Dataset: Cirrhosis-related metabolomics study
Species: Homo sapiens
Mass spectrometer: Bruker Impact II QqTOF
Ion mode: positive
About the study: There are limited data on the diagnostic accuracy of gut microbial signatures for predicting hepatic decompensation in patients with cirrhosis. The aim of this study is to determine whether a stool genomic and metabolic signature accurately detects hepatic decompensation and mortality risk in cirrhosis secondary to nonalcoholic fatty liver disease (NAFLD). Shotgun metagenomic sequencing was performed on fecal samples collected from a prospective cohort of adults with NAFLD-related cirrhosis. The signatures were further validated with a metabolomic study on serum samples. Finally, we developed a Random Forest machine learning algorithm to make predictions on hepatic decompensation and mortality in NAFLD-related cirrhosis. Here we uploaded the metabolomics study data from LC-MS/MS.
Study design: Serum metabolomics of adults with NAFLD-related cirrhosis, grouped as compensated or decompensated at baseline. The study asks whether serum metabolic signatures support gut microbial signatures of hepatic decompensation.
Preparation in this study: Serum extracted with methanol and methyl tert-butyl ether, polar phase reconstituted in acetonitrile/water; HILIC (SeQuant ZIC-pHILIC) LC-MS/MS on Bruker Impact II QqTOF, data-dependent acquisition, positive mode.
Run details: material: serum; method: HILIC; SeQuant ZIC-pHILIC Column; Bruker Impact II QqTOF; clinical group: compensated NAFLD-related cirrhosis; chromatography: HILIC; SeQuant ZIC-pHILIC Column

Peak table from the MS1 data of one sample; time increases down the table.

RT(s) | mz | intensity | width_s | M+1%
1102 | 580.909 | 7.8e2 | 22 | -
1102 | 288.936 | 7.7e2 | 29 | -
1102 | 662.870 | 6.7e2 | 17 | -
1102 | 304.909 | 6.6e2 | 23 | -
1105 | 550.880 | 1.2e3 | 18 | -
1105 | 452.902 | 1.2e3 | 15 | -
1105 | 236.921 | 9.1e2 | 23 | -
1105 | 332.902 | 8.7e2 | 23 | -
1105 | 219.953 | 8.3e2 | 32 | -
1105 | 714.891 | 8.2e2 | 23 | -
1105 | 594.885 | 7.4e2 | 23 | -
1108 | 220.907 | 1.1e3 | 23 | -
1108 | 400.889 | 7.0e2 | 16 | -
1108 | 566.854 | 5.6e2 | 10 | -
1110 | 124.928 | 1.3e3 | 27 | -
1110 | 580.868 | 6.9e2 | 19 | -
1110 | 468.877 | 6.1e2 | 13 | -
1110 | 384.916 | 1.4e3 | 23 | -
1110 | 318.888 | 7.7e2 | 6 | -
1110 | 616.907 | 5.3e2 | 5 | -
1112 | 632.882 | 7.8e2 | 7 | -
1113 | 156.047 | 2.5e3 | 50 | -
1113 | 132.107 | 5.1e2 | 7 | -
1114 | 288.895 | 6.6e2 | 21 | -
1114 | 140.073 | 4.7e2 | 30 | -
1115 | 272.921 | 6.8e2 | 20 | -
1115 | 112.900 | 5.0e2 | 2 | -
1116 | 366.984 | 6.9e2 | 5 | -
1117 | 630.927 | 3.4e2 | 3 | -
1119 | 311.205 | 5.0e2 | 3 | -
1121 | 315.239 | 5.0e2 | 5 | -
1124 | 302.912 | 7.5e2 | 3 | -
1124 | 159.001 | 6.0e2 | 9 | -
1127 | 112.900 | 4.1e2 | 5 | -
1128 | 217.044 | 5.8e2 | 4 | -
1134 | 311.208 | 6.4e2 | 19 | -
1136 | 246.213 | 9.2e2 | 42 | -
1138 | 217.045 | 6.0e2 | 5 | -
1142 | 315.236 | 6.9e2 | 3 | -
1142 | 175.034 | 6.5e2 | 22 | -
1149 | 315.238 | 4.5e2 | 2 | -
1152 | 173.990 | 5.7e2 | 6 | -
1152 | 159.002 | 5.2e2 | 12 | -
1152 | 315.239 | 6.0e2 | 16 | -
1153 | 187.001 | 5.9e2 | 3 | -
1162 | 311.209 | 4.7e2 | 4 | -
1163 | 125.076 | 4.5e2 | 2 | -
1163 | 173.990 | 5.8e2 | 8 | -
1164 | 159.002 | 4.7e2 | 2 | -
1164 | 217.044 | 4.6e2 | 2 | -
1167 | 73.068 | 5.6e2 | 5 | -
1167 | 187.001 | 6.5e2 | 4 | -
1168 | 82.030 | 1.1e3 | 5 | -
1168 | 163.024 | 4.8e2 | 3 | -
1170 | 175.033 | 5.6e2 | 10 | -
1170 | 315.241 | 6.0e2 | 2 | -
1170 | 217.044 | 5.4e2 | 10 | -
1171 | 116.990 | 4.0e2 | 4 | -
1172 | 86.100 | 4.2e2 | 6 | -
1174 | 159.002 | 5.5e2 | 24 | -
1176 | 187.000 | 4.2e2 | 4 | -
1177 | 140.073 | 9.3e2 | 24 | -
1178 | 315.239 | 6.6e2 | 7 | -
1179 | 217.043 | 5.1e2 | 5 | -
1180 | 175.125 | 8.3e2 | 18 | -
1182 | 311.207 | 6.9e2 | 22 | -
1183 | 173.991 | 7.4e2 | 4 | -
1184 | 305.973 | 4.4e2 | 3 | -
1184 | 175.033 | 9.2e2 | 20 | -
1185 | 277.020 | 4.2e2 | 4 | -
1185 | 128.075 | 3.4e2 | 3 | -
1186 | 73.069 | 5.4e2 | 3 | -
1186 | 177.012 | 4.2e2 | 4 | -
1187 | 173.991 | 7.5e2 | 3 | -
1187 | 153.070 | 3.9e2 | 2 | -
1187 | 277.019 | 4.9e2 | 2 | -
1189 | 315.239 | 7.2e2 | 26 | -
1191 | 132.106 | 4.1e2 | 2 | -
1192 | 177.012 | 4.1e2 | 3 | -
1193 | 173.990 | 4.3e2 | 3 | -
1195 | 329.218 | 5.6e2 | 3 | -
1195 | 159.002 | 5.6e2 | 4 | -
1195 | 163.024 | 4.3e2 | 5 | -
1197 | 175.124 | 5.8e2 | 9 | -
1198 | 173.991 | 5.6e2 | 9 | -
1201 | 305.974 | 4.7e2 | 5 | -
1201 | 125.075 | 4.7e2 | 4 | -
1202 | 73.069 | 5.2e2 | 2 | -
1202 | 177.013 | 5.0e2 | 5 | -
1204 | 311.204 | 5.3e2 | 3 | -
1204 | 147.118 | 5.3e2 | 7 | -
1204 | 305.972 | 4.7e2 | 3 | -
1209 | 329.217 | 4.6e2 | 2 | -
1210 | 217.045 | 6.2e2 | 13 | -
1211 | 125.076 | 5.3e2 | 4 | -
1211 | 175.033 | 6.5e2 | 4 | -
1212 | 155.980 | 1.2e3 | 19 | -
1214 | 128.075 | 5.3e2 | 5 | -
1216 | 159.002 | 8.3e2 | 22 | -
1217 | 246.213 | 7.9e2 | 8 | -
1217 | 305.973 | 4.7e2 | 3 | -
1217 | 175.125 | 4.8e2 | 4 | -
1217 | 125.076 | 4.3e2 | 4 | -
1219 | 163.025 | 6.4e2 | 3 | -
1220 | 177.012 | 5.2e2 | 9 | -
1223 | 132.108 | 3.3e2 | 4 | -
1224 | 175.125 | 6.9e2 | 6 | -
1225 | 217.045 | 6.1e2 | 9 | -
1225 | 173.991 | 6.7e2 | 21 | -
1228 | 311.207 | 9.0e2 | 18 | -
1228 | 73.069 | 5.8e2 | 10 | -
1229 | 277.020 | 4.6e2 | 3 | -
1230 | 125.076 | 5.6e2 | 2 | -
1232 | 132.107 | 4.9e2 | 2 | -
1233 | 246.212 | 8.2e2 | 16 | -
1233 | 175.125 | 4.3e2 | 2 | -
1234 | 329.218 | 5.6e2 | 11 | -
1234 | 217.044 | 5.2e2 | 9 | -
1234 | 159.002 | 4.2e2 | 3 | -
1234 | 305.974 | 5.1e2 | 6 | -
1235 | 175.034 | 7.3e2 | 34 | -
1237 | 173.990 | 6.0e2 | 4 | -
1238 | 329.217 | 4.2e2 | 3 | -
1239 | 315.239 | 8.4e2 | 31 | -
1239 | 305.973 | 6.9e2 | 10 | -
1240 | 246.213 | 8.0e2 | 13 | -
1241 | 163.024 | 6.5e2 | 16 | -
1241 | 86.100 | 4.3e2 | 3 | -
1241 | 73.068 | 5.0e2 | 3 | -
1244 | 140.073 | 8.3e2 | 13 | -
1244 | 125.076 | 4.4e2 | 1 | -
1244 | 128.076 | 5.1e2 | 4 | -
1249 | 311.208 | 8.7e2 | 3 | -
1249 | 163.023 | 7.0e2 | 8 | -
1251 | 177.014 | 5.4e2 | 3 | -
1252 | 311.205 | 6.8e2 | 3 | -
1256 | 175.032 | 4.8e2 | 3 | -
1260 | 219.059 | 4.0e2 | 3 | -
1260 | 98.980 | 1.6e3 | 17 | -
1261 | 175.124 | 4.7e2 | 4 | -
1262 | 305.973 | 6.9e2 | 18 | -
1266 | 219.058 | 4.5e2 | 3 | -
1267 | 175.033 | 6.0e2 | 7 | -
1267 | 315.237 | 6.3e2 | 3 | -
1269 | 315.240 | 7.7e2 | 10 | -
1269 | 173.991 | 6.7e2 | 13 | -
1270 | 177.012 | 4.4e2 | 2 | -
1270 | 116.991 | 5.3e2 | 8 | -
1270 | 147.119 | 4.9e2 | 4 | -
1270 | 132.107 | 4.1e2 | 3 | -
1272 | 175.034 | 8.0e2 | 24 | -
1273 | 163.024 | 8.5e2 | 20 | -
1274 | 246.213 | 5.5e2 | 10 | -
1275 | 311.207 | 8.6e2 | 23 | -
1275 | 159.002 | 7.3e2 | 8 | -
1275 | 305.973 | 5.2e2 | 6 | -
1275 | 217.044 | 7.7e2 | 22 | -
1277 | 125.076 | 7.2e2 | 4 | -
1277 | 173.990 | 6.5e2 | 3 | -
1278 | 329.217 | 5.7e2 | 4 | -
1282 | 140.072 | 5.5e2 | 2 | -
1283 | 125.076 | 5.2e2 | 3 | -
1284 | 246.213 | 5.1e2 | 3 | -
1284 | 329.218 | 5.1e2 | 11 | -
1284 | 128.075 | 4.8e2 | 6 | -
1285 | 173.991 | 7.2e2 | 5 | -
1285 | 177.013 | 5.5e2 | 3 | -
1288 | 177.013 | 4.5e2 | 3 | -
1290 | 217.044 | 7.8e2 | 11 | -
1291 | 246.214 | 5.4e2 | 9 | -
1292 | 132.108 | 5.4e2 | 1 | -
1294 | 140.074 | 8.6e2 | 23 | -
1295 | 159.002 | 6.5e2 | 13 | -
1297 | 116.991 | 5.5e2 | 7 | -
1297 | 329.220 | 5.5e2 | 3 | -
1299 | 177.013 | 5.7e2 | 5 | -
1299 | 311.208 | 9.7e2 | 24 | -
1301 | 125.076 | 7.8e2 | 5 | -
1301 | 173.990 | 5.1e2 | 7 | -
1302 | 128.076 | 6.7e2 | 9 | -
1302 | 175.034 | 7.4e2 | 36 | -
1304 | 125.076 | 8.4e2 | 3 | -
1305 | 159.002 | 6.1e2 | 21 | -
1305 | 132.107 | 6.5e2 | 6 | -
1307 | 246.212 | 5.2e2 | 6 | -
1307 | 173.991 | 7.3e2 | 11 | -
1307 | 329.219 | 5.4e2 | 10 | -
1308 | 315.239 | 9.8e2 | 63 | -
1310 | 125.076 | 4.9e2 | 4 | -
1310 | 143.059 | 3.9e2 | 3 | -
1310 | 132.107 | 5.7e2 | 2 | -
1311 | 128.076 | 5.3e2 | 2 | -
1312 | 157.023 | 1.2e3 | 9 | -
1317 | 132.107 | 4.7e2 | 4 | -
1318 | 219.061 | 4.5e2 | 4 | -
1318 | 125.076 | 5.5e2 | 2 | -
1318 | 177.012 | 4.8e2 | 2 | -
1319 | 128.076 | 5.5e2 | 7 | -
1320 | 116.991 | 4.7e2 | 5 | -
1320 | 173.992 | 4.0e2 | 2 | -
1323 | 132.107 | 4.5e2 | 6 | -
1323 | 163.024 | 7.8e2 | 52 | -
1325 | 329.218 | 9.6e2 | 4 | -
1325 | 159.002 | 6.4e2 | 3 | -
1326 | 140.074 | 6.9e2 | 14 | -
1328 | 217.044 | 7.8e2 | 31 | -
1330 | 173.991 | 6.1e2 | 5 | -
1331 | 311.208 | 9.3e2 | 23 | -
1332 | 73.068 | 4.5e2 | 4 | -
1333 | 125.076 | 5.1e2 | 6 | -
1334 | 235.055 | 4.9e2 | 3 | -
1336 | 329.218 | 6.8e2 | 3 | -
1336 | 116.990 | 4.9e2 | 3 | -
1336 | 305.973 | 9.4e2 | 15 | -
1336 | 217.044 | 6.6e2 | 22 | -
1337 | 128.075 | 4.8e2 | 2 | -
1338 | 172.994 | 4.4e2 | 4 | -
1343 | 125.076 | 5.4e2 | 2 | -
1344 | 173.991 | 5.9e2 | 6 | -
1344 | 315.241 | 7.1e2 | 4 | -
1346 | 125.076 | 5.3e2 | 2 | -
1347 | 305.973 | 6.5e2 | 10 | -
1349 | 329.218 | 8.0e2 | 17 | -
1350 | 140.074 | 5.4e2 | 11 | -
1351 | 219.060 | 4.6e2 | 2 | -
1352 | 175.033 | 8.3e2 | 37 | -
1353 | 173.990 | 4.6e2 | 7 | -
1353 | 128.075 | 4.9e2 | 4 | -
1353 | 125.076 | 5.6e2 | 6 | -
1355 | 116.990 | 4.5e2 | 3 | -
1356 | 305.971 | 6.1e2 | 4 | -
1356 | 159.002 | 1.0e3 | 6 | -
1356 | 173.990 | 4.6e2 | 4 | -
1358 | 82.030 | 8.4e2 | 27 | -
1358 | 143.059 | 4.4e2 | 3 | -
1358 | 163.024 | 9.2e2 | 28 | -
1358 | 128.075 | 5.5e2 | 6 | -
1359 | 305.974 | 7.9e2 | 16 | -
1360 | 217.044 | 7.0e2 | 17 | -
1362 | 329.217 | 5.6e2 | 7 | -
1363 | 116.990 | 5.1e2 | 3 | -
1365 | 177.012 | 6.0e2 | 1 | -
1366 | 128.076 | 7.3e2 | 4 | -
1366 | 159.002 | 6.7e2 | 3 | -
1366 | 132.107 | 4.7e2 | 3 | -
1368 | 219.059 | 6.0e2 | 5 | -
1369 | 86.101 | 5.8e2 | 4 | -
1369 | 140.073 | 4.1e2 | 2 | -
1371 | 177.012 | 5.7e2 | 9 | -
1371 | 125.075 | 3.4e2 | 5 | -
1371 | 128.075 | 4.8e2 | 3 | -
1373 | 173.990 | 5.4e2 | 4 | -
1374 | 311.207 | 1.1e3 | 43 | -
1377 | 140.074 | 5.3e2 | 4 | -
1377 | 143.060 | 4.6e2 | 3 | -
1377 | 305.973 | 7.1e2 | 14 | -
1377 | 125.076 | 5.1e2 | 15 | -
1378 | 128.076 | 5.2e2 | 4 | -
1378 | 219.061 | 6.2e2 | 2 | -
1379 | 73.068 | 5.5e2 | 3 | -
1380 | 329.219 | 6.5e2 | 11 | -
1383 | 315.238 | 1.2e3 | 6 | -
1384 | 219.059 | 4.6e2 | 3 | -
1385 | 217.044 | 7.5e2 | 65 | -
1386 | 305.972 | 6.8e2 | 3 | -
1387 | 128.076 | 6.3e2 | 7 | -
1388 | 205.072 | 4.2e2 | 4 | -
1389 | 82.030 | 6.5e2 | 13 | -
1390 | 305.973 | 7.6e2 | 8 | -
1390 | 132.107 | 5.9e2 | 11 | -
1392 | 177.013 | 7.6e2 | 4 | -
1393 | 140.074 | 6.9e2 | 7 | -
1395 | 205.071 | 4.9e2 | 3 | -
1395 | 116.990 | 4.1e2 | 2 | -
1397 | 128.076 | 4.5e2 | 3 | -
1399 | 177.012 | 6.3e2 | 7 | -
1399 | 305.974 | 6.2e2 | 3 | -
1400 | 125.075 | 5.2e2 | 8 | -
1400 | 205.072 | 5.4e2 | 2 | -
1401 | 173.991 | 5.5e2 | 30 | -
1402 | 311.208 | 1.1e3 | 20 | -
1403 | 305.973 | 7.1e2 | 7 | -
1403 | 159.002 | 7.6e2 | 52 | -
1405 | 102.060 | 4.4e2 | 2 | -
1406 | 329.215 | 5.7e2 | 5 | -
1407 | 143.059 | 4.8e2 | 3 | -
1409 | 177.013 | 5.6e2 | 6 | -
1412 | 305.972 | 6.4e2 | 4 | -
1412 | 128.075 | 5.9e2 | 11 | -
1417 | 305.974 | 8.4e2 | 8 | -
1417 | 329.218 | 6.7e2 | 12 | -
1419 | 172.994 | 4.3e2 | 2 | -
1420 | 128.076 | 4.7e2 | 7 | -
1421 | 173.990 | 5.7e2 | 11 | -
1422 | 177.013 | 4.3e2 | 5 | -
1422 | 116.990 | 6.3e2 | 5 | -
1423 | 125.077 | 5.4e2 | 3 | -
1425 | 128.076 | 5.2e2 | 3 | -
1425 | 143.059 | 5.2e2 | 2 | -
1425 | 102.060 | 4.3e2 | 3 | -
1426 | 305.973 | 6.2e2 | 3 | -
1426 | 132.107 | 5.0e2 | 3 | -
1426 | 86.100 | 4.9e2 | 3 | -
1428 | 126.059 | 3.9e2 | 2 | -
1429 | 132.108 | 5.7e2 | 4 | -
1429 | 82.030 | 8.0e2 | 58 | -
1431 | 128.077 | 5.7e2 | 4 | -
1431 | 175.033 | 8.2e2 | 12 | -
1431 | 73.069 | 4.7e2 | 3 | -
1431 | 172.994 | 3.5e2 | 3 | -
1432 | 305.973 | 7.0e2 | 7 | -
1433 | 162.040 | 4.4e2 | 6 | -
1435 | 329.218 | 6.5e2 | 11 | -
1436 | 173.991 | 5.9e2 | 7 | -
1436 | 126.060 | 6.3e2 | 2 | -
1437 | 81.035 | 8.8e2 | 17 | -
1437 | 159.002 | 7.8e2 | 5 | -
1438 | 177.012 | 5.8e2 | 7 | -
1440 | 72.084 | 4.3e2 | 2 | -
1441 | 175.033 | 6.5e2 | 24 | -
1441 | 329.218 | 4.9e2 | 2 | -
1442 | 219.060 | 6.6e2 | 2 | -
1442 | 159.003 | 6.0e2 | 2 | -
1444 | 116.991 | 4.8e2 | 3 | -
1447 | 315.238 | 1.3e3 | 13 | -
1448 | 143.059 | 6.7e2 | 9 | -
1449 | 125.076 | 5.7e2 | 11 | -
1449 | 73.069 | 4.4e2 | 4 | -
1450 | 305.973 | 8.6e2 | 20 | -
1451 | 132.107 | 7.0e2 | 10 | -
1451 | 128.075 | 6.8e2 | 3 | -
1452 | 173.991 | 4.8e2 | 5 | -
1453 | 329.218 | 6.1e2 | 10 | -
1455 | 159.002 | 6.4e2 | 35 | -
1455 | 125.076 | 5.4e2 | 4 | -
1459 | 143.059 | 5.2e2 | 5 | -
1459 | 82.030 | 8.6e2 | 23 | -
1460 | 305.972 | 5.4e2 | 5 | -
1460 | 140.073 | 4.8e2 | 5 | -
1461 | 128.076 | 5.9e2 | 8 | -
1461 | 73.068 | 4.2e2 | 8 | -
1461 | 126.059 | 4.2e2 | 2 | -
1461 | 235.054 | 4.2e2 | 4 | -
1461 | 177.013 | 5.7e2 | 7 | -
1462 | 125.076 | 5.8e2 | 5 | -
1463 | 217.043 | 6.7e2 | 3 | -
1464 | 329.219 | 5.2e2 | 5 | -
1465 | 126.060 | 4.4e2 | 3 | -
1467 | 128.075 | 4.9e2 | 7 | -
1467 | 72.084 | 4.1e2 | 2 | -
1468 | 315.239 | 1.3e3 | 46 | -
1468 | 329.217 | 7.0e2 | 8 | -
1470 | 177.013 | 6.4e2 | 5 | -
1470 | 246.213 | 4.8e2 | 3 | -
1471 | 175.034 | 8.7e2 | 15 | -
1471 | 173.990 | 6.3e2 | 4 | -
1471 | 125.076 | 4.9e2 | 3 | -
1472 | 305.974 | 6.6e2 | 10 | -
1475 | 128.076 | 5.2e2 | 4 | -
1475 | 217.044 | 7.3e2 | 8 | -
1477 | 132.106 | 5.3e2 | 4 | -
1477 | 162.039 | 4.6e2 | 4 | -
1477 | 73.068 | 4.0e2 | 3 | -
1479 | 329.218 | 5.9e2 | 13 | -
1481 | 125.076 | 6.7e2 | 5 | -
1482 | 311.207 | 1.7e3 | 99 | -
1483 | 143.059 | 8.2e2 | 15 | -
1485 | 132.107 | 5.0e2 | 6 | -
1486 | 163.024 | 7.7e2 | 13 | -
1486 | 81.035 | 6.7e2 | 34 | -
1486 | 177.012 | 5.5e2 | 7 | -
1486 | 305.976 | 5.2e2 | 4 | -
1487 | 159.001 | 7.7e2 | 1 | -
1487 | 128.076 | 5.7e2 | 8 | -
1488 | 217.045 | 6.5e2 | 13 | -
1488 | 175.034 | 7.4e2 | 12 | -
1491 | 73.069 | 5.3e2 | 3 | -
1492 | 159.002 | 7.2e2 | 2 | -
1493 | 82.030 | 7.8e2 | 16 | -
1493 | 329.219 | 5.3e2 | 5 | -
1496 | 140.074 | 4.7e2 | 5 | -
1496 | 132.107 | 6.9e2 | 3 | -
1496 | 159.001 | 5.7e2 | 9 | -
1496 | 217.045 | 5.2e2 | 5 | -
1497 | 73.068 | 5.6e2 | 4 | -
1499 | 173.991 | 4.2e2 | 5 | -
1499 | 73.068 | 5.0e2 | 5 | -
1500 | 125.076 | 6.1e2 | 10 | -
1502 | 128.075 | 6.2e2 | 14 | -
1504 | 163.024 | 1.1e3 | 4 | -
1504 | 305.973 | 6.2e2 | 9 | -
1504 | 175.034 | 4.9e2 | 5 | -
1506 | 329.218 | 6.7e2 | 18 | -
1507 | 128.076 | 6.6e2 | 9 | -
1508 | 217.044 | 9.4e2 | 3 | -
1509 | 125.076 | 5.6e2 | 6 | -
1509 | 81.035 | 6.8e2 | 19 | -
1510 | 159.002 | 5.1e2 | 7 | -
1512 | 132.106 | 4.8e2 | 3 | -
1515 | 175.034 | 5.5e2 | 8 | -
